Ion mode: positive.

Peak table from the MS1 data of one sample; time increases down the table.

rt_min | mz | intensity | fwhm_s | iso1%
3.80 | 1794.353 | 3.0e1 | 2 | -
3.80 | 1193.298 | 2.3e1 | 2 | -
3.80 | 724.072 | 2.1e1 | 3 | -
3.80 | 604.138 | 2.0e1 | 3 | -
3.80 | 177.058 | 6.1e0 | 5 | -
3.81 | 634.567 | 1.6e1 | 4 | -
3.81 | 924.132 | 1.5e1 | 4 | -
3.81 | 461.121 | 1.5e1 | 4 | -
3.81 | 548.098 | 7.1e0 | 4 | -
3.82 | 651.128 | 8.1e0 | 2 | -
3.83 | 910.156 | 4.1e0 | 4 | -
3.85 | 102.009 | 6.1e0 | 4 | -
3.86 | 408.190 | 3.4e1 | 5 | -
3.86 | 680.084 | 3.3e1 | 3 | -
3.86 | 675.104 | 1.5e1 | 4 | -
3.86 | 156.972 | 1.0e1 | 8 | -
3.87 | 600.122 | 3.5e1 | 3 | -
3.87 | 593.120 | 1.6e1 | 4 | -
3.88 | 1198.224 | 2.5e1 | 3 | -
3.90 | 128.953 | 3.4e1 | 8 | -
3.90 | 112.963 | 7.1e0 | 6 | -
3.92 | 442.138 | 1.4e1 | 2 | -
3.92 | 1222.330 | 3.3e1 | 3 | -
3.92 | 664.574 | 2.0e1 | 3 | -
3.94 | 333.042 | 2.4e1 | 4 | -
3.94 | 704.269 | 5.1e0 | 4 | -
3.95 | 787.206 | 2.1e1 | 4 | -
3.97 | 175.147 | 3.4e1 | 4 | -
3.97 | 757.228 | 1.8e1 | 5 | -
3.97 | 169.974 | 7.4e0 | 4 | -
3.99 | 186.961 | 2.5e1 | 6 | -
3.99 | 117.934 | 9.0e0 | 7 | -
3.99 | 130.009 | 4.1e0 | 4 | -
4.00 | 128.955 | 3.6e1 | 20 | -
4.00 | 596.168 | 2.7e1 | 5 | -
4.00 | 111.988 | 1.2e1 | 3 | -
4.00 | 403.252 | 5.1e0 | 3 | -
4.02 | 158.002 | 1.5e1 | 16 | -
4.03 | 110.020 | 1.4e1 | 8 | -
4.03 | 112.018 | 1.5e1 | 4 | -
4.04 | 582.149 | 2.0e1 | 2 | -
4.05 | 594.119 | 1.5e1 | 5 | -
4.05 | 589.165 | 7.7e0 | 3 | -
4.06 | 1746.369 | 2.9e1 | 3 | -
4.06 | 1749.390 | 1.7e1 | 4 | -
4.08 | 330.553 | 2.8e1 | 3 | -
4.08 | 595.166 | 1.8e1 | 5 | -
4.08 | 331.554 | 1.1e1 | 4 | -
4.08 | 728.229 | 1.9e1 | 4 | -
4.08 | 114.973 | 7.1e0 | 3 | -
4.11 | 151.043 | 3.3e1 | 3 | -
4.11 | 452.250 | 5.5e0 | 3 | -
4.13 | 186.961 | 3.1e1 | 7 | -
4.14 | 145.932 | 1.4e1 | 6 | -
4.14 | 111.985 | 1.4e1 | 4 | -
4.14 | 668.089 | 5.1e0 | 5 | -
4.15 | 619.080 | 3.1e1 | 4 | -
4.15 | 593.137 | 2.8e1 | 5 | 25
4.15 | 610.278 | 2.0e1 | 6 | -
4.15 | 1151.284 | 9.9e0 | 4 | -
4.16 | 1183.235 | 3.3e1 | 2 | -
4.16 | 569.185 | 2.3e1 | 3 | -
4.16 | 592.631 | 2.0e1 | 4 | -
4.16 | 695.622 | 9.1e0 | 3 | -
4.16 | 114.966 | 5.1e0 | 4 | -
4.16 | 184.982 | 5.1e0 | 7 | -
4.17 | 665.091 | 2.5e1 | 3 | -
4.17 | 581.164 | 1.9e1 | 7 | -
4.17 | 588.156 | 1.2e1 | 4 | -
4.17 | 604.102 | 4.1e0 | 4 | -
4.19 | 181.052 | 3.0e1 | 3 | -
4.19 | 111.024 | 2.5e1 | 9 | -
4.21 | 110.020 | 1.1e1 | 13 | -
4.22 | 757.219 | 1.6e1 | 3 | -
4.22 | 112.961 | 1.0e1 | 7 | -
4.24 | 611.168 | 3.2e1 | 17 | -
4.25 | 112.018 | 1.5e1 | 6 | -
4.25 | 114.971 | 9.1e0 | 4 | -
4.26 | 143.958 | 8.1e0 | 5 | -
4.29 | 536.223 | 1.1e1 | 6 | -
4.29 | 114.975 | 5.1e0 | 4 | -
4.30 | 619.153 | 1.4e1 | 4 | -
4.30 | 143.039 | 5.1e0 | 8 | -
4.31 | 338.095 | 1.5e1 | 4 | -
4.31 | 159.969 | 1.0e1 | 8 | -
4.31 | 115.971 | 9.1e0 | 5 | -
4.32 | 128.951 | 3.3e1 | 4 | -
4.34 | 241.884 | 6.5e0 | 3 | -
4.35 | 102.018 | 7.1e0 | 4 | -
4.35 | 129.965 | 3.0e0 | 5 | -
4.36 | 111.986 | 1.4e1 | 7 | -
4.36 | 112.957 | 1.1e1 | 4 | -
4.36 | 815.215 | 9.1e0 | 3 | -
4.36 | 593.162 | 1.4e1 | 5 | -
4.36 | 156.967 | 8.1e0 | 5 | -
4.36 | 159.973 | 6.3e0 | 3 | -
4.37 | 452.223 | 7.1e0 | 3 | -
4.37 | 102.089 | 3.0e0 | 4 | -
4.39 | 100.513 | 7.3e0 | 9 | -
4.40 | 197.090 | 2.6e1 | 5 | -
4.40 | 110.021 | 1.5e1 | 6 | -
4.40 | 139.020 | 4.1e0 | 4 | -
4.41 | 627.467 | 2.6e1 | 4 | -
4.41 | 1464.317 | 3.5e1 | 3 | -
4.41 | 840.137 | 3.2e1 | 4 | -
4.41 | 1303.251 | 2.4e1 | 3 | -
4.42 | 464.128 | 2.4e1 | 3 | -
4.42 | 421.059 | 1.8e1 | 3 | -
4.42 | 1466.317 | 1.8e1 | 3 | -
4.42 | 612.175 | 1.1e1 | 5 | -
4.43 | 484.237 | 1.0e1 | 5 | -
4.44 | 111.021 | 3.3e1 | 26 | -
4.45 | 186.962 | 3.0e1 | 6 | -
4.45 | 111.990 | 1.6e1 | 4 | -
4.46 | 804.440 | 1.6e1 | 3 | -
4.46 | 124.960 | 3.0e0 | 7 | -
4.47 | 577.150 | 1.9e1 | 6 | -
4.47 | 581.169 | 1.5e1 | 4 | -
4.47 | 570.123 | 9.1e0 | 3 | -
4.48 | 580.175 | 2.6e1 | 4 | -
4.48 | 114.975 | 1.0e1 | 4 | -
4.49 | 169.981 | 1.2e1 | 5 | -
4.49 | 249.973 | 3.0e0 | 6 | -
4.50 | 483.257 | 2.9e1 | 4 | -
4.50 | 594.334 | 3.0e0 | 3 | -
4.51 | 102.089 | 4.1e0 | 7 | -
4.52 | 111.522 | 6.1e0 | 7 | -
4.52 | 682.148 | 1.4e1 | 5 | -
4.52 | 112.959 | 1.0e1 | 6 | -
4.52 | 139.996 | 6.1e0 | 3 | -
4.52 | 514.920 | 4.1e0 | 3 | -
4.52 | 687.404 | 3.0e0 | 3 | -
4.53 | 715.140 | 1.8e1 | 3 | -
4.53 | 126.954 | 3.0e0 | 4 | -
4.54 | 683.664 | 2.0e0 | 4 | -
4.55 | 158.006 | 1.7e1 | 11 | -
4.55 | 110.016 | 1.5e1 | 6 | -
4.55 | 100.513 | 9.1e0 | 6 | -
4.56 | 115.970 | 1.4e1 | 4 | -
4.57 | 406.058 | 1.1e1 | 5 | -
4.57 | 199.997 | 2.0e0 | 4 | -
4.57 | 609.192 | 1.9e1 | 2 | -
4.57 | 756.199 | 1.7e1 | 3 | -
4.57 | 756.646 | 3.0e0 | 4 | -
4.57 | 112.518 | 2.0e0 | 6 | -
4.58 | 819.199 | 1.9e1 | 5 | -
4.60 | 186.961 | 3.5e1 | 19 | -
4.60 | 111.985 | 1.5e1 | 4 | -
4.61 | 102.093 | 5.9e0 | 17 | -
4.63 | 169.975 | 1.0e1 | 8 | -
4.64 | 436.180 | 4.1e0 | 2 | -
4.64 | 137.053 | 4.1e0 | 4 | -
4.65 | 111.023 | 3.5e1 | 5 | -
4.65 | 112.018 | 2.4e1 | 6 | -
4.66 | 520.201 | 2.6e1 | 5 | -
4.66 | 145.932 | 9.4e0 | 3 | -
4.66 | 184.991 | 6.1e0 | 5 | -
4.67 | 143.045 | 5.1e0 | 3 | -
4.68 | 130.011 | 8.1e0 | 5 | -
4.69 | 112.015 | 1.1e1 | 3 | -
4.69 | 115.967 | 8.8e0 | 4 | -
4.70 | 110.020 | 1.3e1 | 9 | -
4.70 | 550.067 | 3.0e0 | 3 | -
4.71 | 565.171 | 1.2e1 | 8 | -
4.72 | 137.991 | 4.1e0 | 7 | -
4.72 | 160.982 | 2.0e0 | 4 | -
4.73 | 544.059 | 2.5e1 | 4 | -
4.73 | 111.114 | 4.1e0 | 2 | -
4.74 | 655.184 | 2.9e1 | 5 | -
4.74 | 156.969 | 7.9e0 | 4 | -
4.75 | 117.938 | 6.0e0 | 6 | -
4.75 | 140.996 | 5.0e0 | 4 | -
4.76 | 114.972 | 9.1e0 | 8 | -
4.77 | 141.963 | 3.6e1 | 20 | -
4.77 | 100.017 | 3.0e0 | 3 | -
4.77 | 288.063 | 2.0e0 | 4 | -
4.78 | 102.100 | 3.0e0 | 5 | -
4.79 | 130.007 | 9.1e0 | 6 | -
4.79 | 160.970 | 3.0e0 | 4 | -
4.79 | 115.963 | 1.2e1 | 6 | -
4.79 | 138.974 | 3.0e0 | 4 | -
4.80 | 112.018 | 1.8e1 | 5 | -
4.82 | 175.151 | 4.1e0 | 4 | -
4.84 | 679.096 | 2.1e1 | 4 | -
4.84 | 596.170 | 1.7e1 | 10 | -
4.85 | 428.077 | 3.6e1 | 3 | -
4.85 | 430.077 | 8.9e0 | 3 | -
4.85 | 565.162 | 1.2e1 | 4 | -
4.85 | 195.062 | 1.0e1 | 3 | -
4.86 | 145.928 | 1.0e1 | 2 | -
4.86 | 821.226 | 5.1e0 | 6 | -
4.88 | 648.078 | 1.7e1 | 3 | -
4.88 | 114.976 | 8.1e0 | 4 | -
4.88 | 798.652 | 6.1e0 | 4 | -
4.89 | 624.285 | 2.3e1 | 7 | -
4.90 | 111.986 | 1.1e1 | 6 | -
4.90 | 143.962 | 5.2e0 | 6 | -
4.91 | 115.966 | 1.6e1 | 11 | -
4.96 | 158.003 | 1.7e1 | 3 | -
4.96 | 176.973 | 3.0e0 | 3 | -
